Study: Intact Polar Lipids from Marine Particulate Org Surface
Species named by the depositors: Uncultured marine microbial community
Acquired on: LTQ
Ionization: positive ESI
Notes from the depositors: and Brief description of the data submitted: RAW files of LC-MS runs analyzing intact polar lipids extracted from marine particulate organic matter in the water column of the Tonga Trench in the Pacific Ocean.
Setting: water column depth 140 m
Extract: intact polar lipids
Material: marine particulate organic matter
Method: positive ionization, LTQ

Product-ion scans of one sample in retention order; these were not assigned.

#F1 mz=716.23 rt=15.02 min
265.1700 | 9%
285.2390 | 100%
309.2057 | 50%
310.3742 | 7%
311.2023 | 7%
432.3175 | 6%
459.3633 | 7%
460.2212 | 10%
518.5398 | 18%
519.4211 | 30%
536.3538 | 12%
537.2011 | 65%
552.8097 | 7%
554.5129 | 7%
564.1569 | 5%
566.7203 | 6%
575.4635 | 27%
612.2238 | 15%
613.2208 | 6%
627.7319 | 6%
641.3257 | 5%
644.3657 | 6%
655.1968 | 37%
656.2960 | 27%
657.5909 | 8%
671.6312 | 6%
673.0033 | 6%
681.2620 | 8%
683.2285 | 49%
685.4017 | 13%
687.1804 | 19%
697.1704 | 46%
698.2930 | 30%
699.2391 | 18%
701.0233 | 7%
704.2189 | 7%

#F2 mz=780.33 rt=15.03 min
507.2733 | 8%
539.5038 | 9%
553.8432 | 9%
569.4644 | 14%
581.7449 | 50%
582.5974 | 36%
585.1327 | 67%
586.4999 | 15%
587.5759 | 9%
598.5284 | 18%
599.5497 | 91%
600.5751 | 80%
602.8947 | 10%
611.6362 | 8%
617.6013 | 45%
618.6187 | 27%
638.5959 | 12%
639.7792 | 12%
640.5066 | 12%
665.4743 | 11%
682.6051 | 17%
683.5572 | 8%
715.6330 | 9%
719.4267 | 9%
720.4758 | 12%
721.1969 | 9%
735.7238 | 9%
736.4069 | 9%
744.0771 | 30%
745.0223 | 10%
747.3090 | 21%
748.7039 | 29%
753.2741 | 12%
761.5607 | 100%
762.5735 | 36%
763.4619 | 23%

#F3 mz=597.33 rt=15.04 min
552.4883 | 12%
553.3150 | 100%
554.2709 | 10%
564.1857 | 10%
565.1785 | 4%
579.3297 | 8%

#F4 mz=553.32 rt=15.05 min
421.2925 | 4%
451.2124 | 5%
452.2861 | 6%
465.2046 | 14%
476.4008 | 10%
477.2680 | 32%
480.3133 | 6%
494.2271 | 16%
503.2064 | 67%
504.2092 | 5%
520.4012 | 9%
521.2687 | 100%
522.3620 | 7%
524.2147 | 27%
525.3027 | 4%

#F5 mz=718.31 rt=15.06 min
285.1677 | 100%
286.2671 | 26%
309.3228 | 20%
310.2616 | 14%
311.2807 | 38%
519.3463 | 5%
520.4948 | 21%
521.4507 | 18%
536.6234 | 6%
537.2874 | 7%
538.0493 | 48%
539.1725 | 40%
682.3867 | 8%
683.3343 | 4%
699.4430 | 15%
700.4096 | 17%
701.2762 | 6%

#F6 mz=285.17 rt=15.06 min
80.0352 | 4%
81.0892 | 32%
88.9825 | 12%
92.8809 | 13%
94.0123 | 10%
95.0116 | 86%
102.9793 | 9%
104.0941 | 7%
109.1281 | 36%
109.9291 | 7%
111.1532 | 24%
112.0172 | 28%
122.9872 | 63%
125.1243 | 6%
137.1406 | 20%
172.9186 | 7%
192.9754 | 5%
211.1009 | 64%
212.0816 | 12%
229.1704 | 100%

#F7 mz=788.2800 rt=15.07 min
305.2469 | 7%
331.2205 | 10%
332.3142 | 7%
333.2443 | 53%
334.2740 | 32%
335.3267 | 8%
495.2839 | 5%
515.3654 | 5%
516.3762 | 9%
589.3651 | 5%
590.3839 | 16%
591.5562 | 11%
593.0659 | 14%
607.3348 | 26%
608.3947 | 100%
609.3867 | 27%
626.5406 | 10%
648.3839 | 5%
751.4674 | 6%
752.4123 | 19%
754.6174 | 5%
755.4142 | 20%
756.5818 | 6%
769.3785 | 9%
770.4042 | 12%

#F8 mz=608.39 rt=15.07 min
172.1965 | 12%
199.1907 | 15%
209.1162 | 12%
211.2379 | 17%
215.1624 | 14%
239.1588 | 22%
241.2277 | 24%
247.2424 | 12%
254.1699 | 11%
255.2158 | 16%
255.9821 | 20%
257.1272 | 23%
258.3159 | 20%
259.0830 | 18%
281.2092 | 15%
305.2032 | 36%
333.3568 | 27%
334.3180 | 40%
335.3743 | 24%
339.0151 | 10%
349.9340 | 16%
351.3047 | 10%
369.2115 | 13%
433.4573 | 11%
454.3862 | 11%
465.4191 | 11%
497.4821 | 16%
498.5081 | 36%
506.4415 | 11%
515.1584 | 21%
516.4055 | 100%
562.5435 | 21%
580.3665 | 11%
589.2973 | 41%
590.4349 | 71%
591.2198 | 12%

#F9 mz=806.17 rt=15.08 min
267.1879 | 4%
489.2671 | 5%
515.4364 | 5%
517.2968 | 43%
518.4104 | 8%
529.2717 | 4%
531.3156 | 21%
533.5770 | 6%
537.1782 | 6%
551.1736 | 31%
552.1509 | 13%
557.3139 | 4%
592.6453 | 6%
606.5104 | 10%
608.2918 | 7%
610.2260 | 11%
611.1483 | 100%
612.1790 | 32%
624.5831 | 16%
625.6568 | 16%
626.5660 | 10%
642.4519 | 17%
643.4903 | 10%
644.4671 | 10%
727.3540 | 6%
745.1944 | 10%
746.1785 | 4%
761.8344 | 8%
769.8110 | 5%
772.6642 | 8%
774.5698 | 5%
786.7671 | 32%
787.4886 | 41%
788.4344 | 32%
789.3525 | 10%
790.4557 | 4%

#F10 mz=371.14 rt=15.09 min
116.9208 | 5%
194.9814 | 41%
268.9178 | 10%
295.0004 | 13%
310.9842 | 24%
328.9800 | 100%
329.9554 | 6%
352.9791 | 26%

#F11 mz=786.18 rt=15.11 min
257.1790 | 4%
331.0701 | 14%
332.2355 | 7%
333.1989 | 7%
495.2940 | 6%
511.6992 | 5%
513.2169 | 5%
591.8284 | 100%
605.4761 | 5%
606.4622 | 24%
607.6071 | 5%
609.3012 | 6%
624.5554 | 7%
643.3750 | 8%
644.5834 | 7%
714.7136 | 5%
725.1269 | 6%
727.2047 | 5%
749.7516 | 5%
750.4774 | 8%
753.3143 | 4%
754.3637 | 9%
755.2877 | 8%
766.7111 | 9%
767.4712 | 17%
768.3918 | 14%

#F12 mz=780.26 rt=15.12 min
337.2214 | 9%
501.8117 | 9%
525.3078 | 8%
533.2667 | 10%
547.4207 | 9%
565.9609 | 7%
568.3687 | 8%
569.6450 | 11%
570.4865 | 7%
580.4757 | 18%
581.4723 | 21%
582.3646 | 9%
585.2036 | 45%
587.1851 | 14%
598.4309 | 33%
599.4653 | 85%
600.5806 | 38%
601.7981 | 11%
603.1030 | 8%
613.5225 | 7%
616.3276 | 24%
617.3417 | 17%
638.5884 | 10%
645.5967 | 8%
682.6634 | 21%
708.3764 | 11%
734.6508 | 7%
735.3934 | 8%
737.4963 | 11%
743.3758 | 9%
747.2017 | 22%
748.2408 | 14%
761.2748 | 100%
762.5847 | 50%
763.5081 | 10%
766.0831 | 8%

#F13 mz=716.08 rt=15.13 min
265.1341 | 20%
285.3206 | 9%
310.3712 | 12%
371.0355 | 9%
383.2599 | 12%
385.3026 | 15%
458.4269 | 9%
459.3138 | 20%
460.2154 | 10%
487.1929 | 19%
517.6579 | 10%
518.4809 | 12%
528.3539 | 14%
536.4420 | 21%
553.1827 | 11%
576.9006 | 11%
612.0689 | 13%
635.5450 | 11%
637.5478 | 13%
655.2426 | 37%
656.2104 | 26%
669.2245 | 33%
670.4728 | 20%
671.3912 | 11%
672.3823 | 13%
679.4905 | 14%
681.9843 | 9%
683.1646 | 24%
684.2551 | 14%
685.1487 | 9%
696.5130 | 100%
697.2308 | 90%
698.1129 | 46%
699.2029 | 46%
706.2005 | 9%
708.0756 | 10%

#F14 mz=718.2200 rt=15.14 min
285.2101 | 100%
286.2815 | 42%
309.2114 | 18%
311.2991 | 22%
467.1665 | 5%
497.3640 | 9%
519.5652 | 16%
520.3587 | 18%
521.4799 | 9%
523.1526 | 6%
524.8964 | 6%
537.5986 | 29%
538.4417 | 37%
539.2499 | 9%
576.5988 | 9%
589.4037 | 4%
657.1950 | 6%
681.3698 | 5%
682.3419 | 7%
685.8174 | 7%
699.2610 | 33%
699.9343 | 7%
700.5843 | 25%

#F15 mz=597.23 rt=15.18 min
502.1519 | 11%
552.2913 | 50%
553.2849 | 100%
554.2800 | 22%
564.2081 | 54%
565.2520 | 8%
578.3231 | 10%
579.3306 | 11%

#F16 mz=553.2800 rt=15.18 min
421.3414 | 4%
451.3441 | 4%
464.2670 | 4%
465.3124 | 14%
466.2603 | 7%
475.1990 | 15%
476.2725 | 81%
477.2665 | 30%
478.2551 | 16%
479.2562 | 11%
480.3266 | 6%
481.3380 | 5%
492.2773 | 20%
493.3363 | 18%
494.2602 | 11%
495.2606 | 5%
502.2819 | 11%
503.2719 | 59%
504.3326 | 22%
520.1946 | 54%
521.2615 | 100%
522.2806 | 39%
524.2133 | 30%
525.2022 | 11%
537.2004 | 4%
538.2834 | 6%

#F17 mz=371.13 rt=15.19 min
194.9576 | 41%
268.9457 | 8%
294.9600 | 13%
310.9812 | 25%
328.9333 | 100%
329.9802 | 8%
352.9887 | 25%

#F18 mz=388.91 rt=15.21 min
132.0490 | 18%
138.1730 | 8%
159.0541 | 9%
190.1504 | 9%
192.1168 | 7%
194.9874 | 14%
209.1004 | 12%
223.1647 | 20%
260.2359 | 9%
268.2123 | 7%
271.1863 | 6%
276.1712 | 9%
279.2330 | 6%
283.2351 | 44%
284.3120 | 12%
291.1846 | 10%
297.0085 | 10%
298.2448 | 21%
301.1549 | 12%
302.3397 | 5%
306.2642 | 9%
316.2539 | 6%
319.0476 | 5%
326.4053 | 6%
328.2136 | 16%
329.1091 | 26%
344.2502 | 7%
346.0177 | 27%
347.1209 | 11%
352.3479 | 14%
353.2288 | 23%
360.0241 | 10%
371.2584 | 100%
372.2974 | 32%
374.2401 | 17%
375.2192 | 15%

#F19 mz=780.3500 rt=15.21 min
368.4249 | 8%
453.1129 | 10%
550.4858 | 9%
569.6348 | 11%
579.4813 | 11%
581.4935 | 22%
582.5618 | 35%
584.2349 | 8%
585.1636 | 78%
586.4881 | 13%
587.4542 | 9%
598.4922 | 32%
599.4555 | 100%
600.5284 | 46%
601.6561 | 8%
602.3691 | 8%
617.4771 | 48%
618.4576 | 25%
620.1266 | 7%
638.5121 | 8%
640.0667 | 15%
681.5224 | 10%
682.4408 | 21%
699.5782 | 10%
719.2167 | 13%
725.8273 | 9%
735.5872 | 7%
738.5851 | 9%
744.4581 | 19%
747.3468 | 16%
748.3674 | 8%
751.2780 | 11%
760.7566 | 14%
761.4150 | 93%
762.4767 | 45%
778.7857 | 13%

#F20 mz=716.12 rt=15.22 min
283.3079 | 12%
285.2972 | 17%
448.4780 | 11%
459.2501 | 22%
460.3815 | 18%
488.2371 | 12%
535.4886 | 29%
536.6354 | 15%
537.4712 | 9%
544.7164 | 11%
573.4415 | 9%
574.3920 | 12%
575.5660 | 19%
606.0773 | 11%
609.3344 | 9%
612.2150 | 18%
617.5984 | 15%
637.2927 | 18%
641.3036 | 9%
655.2658 | 55%
656.2875 | 43%
665.6569 | 11%
669.8015 | 10%
670.5688 | 24%
671.5043 | 11%
672.1659 | 10%
679.3919 | 13%
680.1650 | 11%
683.2816 | 19%
684.2285 | 19%
687.3232 | 14%
696.6282 | 75%
697.4348 | 100%
698.4321 | 58%
699.3283 | 33%
701.0303 | 9%

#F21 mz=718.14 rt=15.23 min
283.2047 | 11%
285.2106 | 100%
286.2559 | 63%
309.1824 | 38%
310.2195 | 25%
311.2654 | 14%
312.3647 | 7%
409.0966 | 5%
438.8635 | 8%
467.1384 | 6%
496.5159 | 4%
497.2513 | 25%
519.5428 | 16%
520.5132 | 39%
521.6096 | 4%
525.0429 | 7%
536.6509 | 15%
537.2961 | 9%
538.1691 | 79%
554.4901 | 4%
555.4182 | 5%
575.5801 | 12%
576.6025 | 9%
577.5785 | 4%
579.2593 | 4%
593.5114 | 5%
640.1782 | 5%
657.2874 | 10%
681.6763 | 12%
682.4744 | 12%
683.8015 | 4%
685.1957 | 8%
699.0568 | 46%
699.6672 | 29%
700.3673 | 23%
701.5068 | 8%

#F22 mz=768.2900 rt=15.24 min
311.2287 | 7%
333.2651 | 6%
489.2394 | 20%
490.5453 | 15%
493.2977 | 12%
495.4354 | 19%
496.4271 | 7%
519.3422 | 7%
521.5780 | 11%
522.3546 | 6%
523.4278 | 8%
532.9305 | 12%
570.5563 | 9%
573.0187 | 10%
574.8970 | 12%
587.4128 | 34%
588.4574 | 25%
591.6801 | 8%
599.7096 | 8%
605.4626 | 100%
612.6599 | 9%
626.4665 | 13%
627.2805 | 16%
669.5396 | 18%
670.5330 | 21%
707.5139 | 12%
708.5124 | 7%
723.3630 | 11%
725.4921 | 6%
731.4604 | 20%
732.2648 | 12%
735.3500 | 17%
736.7709 | 14%
749.3453 | 87%
750.3390 | 40%
751.3443 | 9%

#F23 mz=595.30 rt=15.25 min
349.2278 | 5%
501.2292 | 19%
519.2466 | 5%
551.2807 | 100%
552.2669 | 8%
563.1636 | 97%
564.2269 | 8%
576.5106 | 14%
577.3077 | 15%

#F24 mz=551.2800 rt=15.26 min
419.2477 | 6%
447.3776 | 5%
463.3000 | 6%
473.4622 | 5%
474.4154 | 17%
475.3017 | 100%
476.2964 | 19%
478.2708 | 8%
491.2805 | 14%
492.3195 | 20%
493.2989 | 6%
501.2130 | 22%
502.3262 | 7%
519.2552 | 65%
520.2963 | 19%
533.3565 | 8%
534.2287 | 4%

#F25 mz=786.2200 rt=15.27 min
241.2262 | 4%
257.1597 | 8%
331.1382 | 25%
332.2551 | 16%
333.2668 | 32%
495.3653 | 7%
515.5957 | 5%
588.4973 | 8%
589.4543 | 9%
591.2401 | 11%
591.8961 | 100%
592.8488 | 14%
605.3995 | 12%
606.3858 | 41%
607.4662 | 49%
609.2617 | 5%
623.2271 | 5%
624.5400 | 9%
643.4699 | 8%
644.4927 | 10%
645.7545 | 7%
686.5194 | 5%
687.6613 | 4%
725.2006 | 6%
749.9568 | 18%
750.7228 | 9%
751.4349 | 10%
753.2380 | 7%
754.4635 | 12%
755.2397 | 8%
767.3848 | 17%
768.3985 | 22%
769.2693 | 6%

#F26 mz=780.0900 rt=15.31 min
262.2808 | 13%
336.3376 | 7%
507.5373 | 7%
523.4774 | 8%
548.6978 | 7%
568.4700 | 12%
570.9784 | 8%
578.5372 | 7%
580.6432 | 24%
581.6224 | 12%
582.5267 | 12%
584.6768 | 7%
585.3962 | 23%
586.5645 | 9%
597.9377 | 8%
598.5463 | 100%
599.5471 | 33%
600.5479 | 24%
603.7536 | 9%
616.4181 | 37%
617.4756 | 36%
618.5751 | 11%
638.6440 | 10%
661.6454 | 9%
682.4308 | 16%
700.6500 | 7%
719.5328 | 6%
725.8196 | 6%
743.5850 | 7%
746.4191 | 7%
747.3172 | 9%
748.4857 | 11%
752.2939 | 10%
760.6065 | 50%
761.4605 | 57%
762.4672 | 19%

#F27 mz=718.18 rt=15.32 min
259.0963 | 8%
279.2846 | 9%
285.1967 | 34%
286.2347 | 20%
309.1622 | 19%
310.1863 | 12%
311.1522 | 12%
409.1699 | 10%
467.2792 | 7%
493.2429 | 8%
497.2603 | 65%
498.2379 | 9%
507.5754 | 6%
520.4657 | 8%
521.2406 | 7%
524.6059 | 15%
537.7990 | 27%
538.4709 | 16%
566.1061 | 6%
574.0533 | 12%
575.9586 | 9%
576.7885 | 8%
577.5771 | 10%
614.2025 | 8%
641.2139 | 7%
657.1717 | 11%
658.3315 | 8%
666.2214 | 9%
673.2476 | 10%
681.4861 | 9%
682.3771 | 9%
685.0784 | 9%
686.3222 | 16%
699.3842 | 100%
700.5445 | 37%
705.6526 | 6%

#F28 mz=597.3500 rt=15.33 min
502.2353 | 4%
552.3033 | 29%
553.2840 | 100%
554.2739 | 5%
564.2009 | 24%
565.2214 | 6%
578.2690 | 5%
579.2714 | 13%

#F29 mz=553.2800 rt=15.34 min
421.2553 | 5%
451.2122 | 5%
464.5118 | 6%
465.2546 | 12%
475.2269 | 9%
476.3032 | 45%
477.2404 | 42%
479.3056 | 5%
480.3100 | 7%
492.2169 | 8%
493.2269 | 13%
494.3034 | 18%
502.1719 | 17%
503.2504 | 60%
520.3502 | 58%
521.2851 | 100%
522.3383 | 6%
524.2847 | 27%

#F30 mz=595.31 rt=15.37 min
349.1022 | 14%
501.2292 | 17%
551.2863 | 100%
552.3547 | 5%
563.2029 | 66%
576.5100 | 12%
577.2822 | 14%
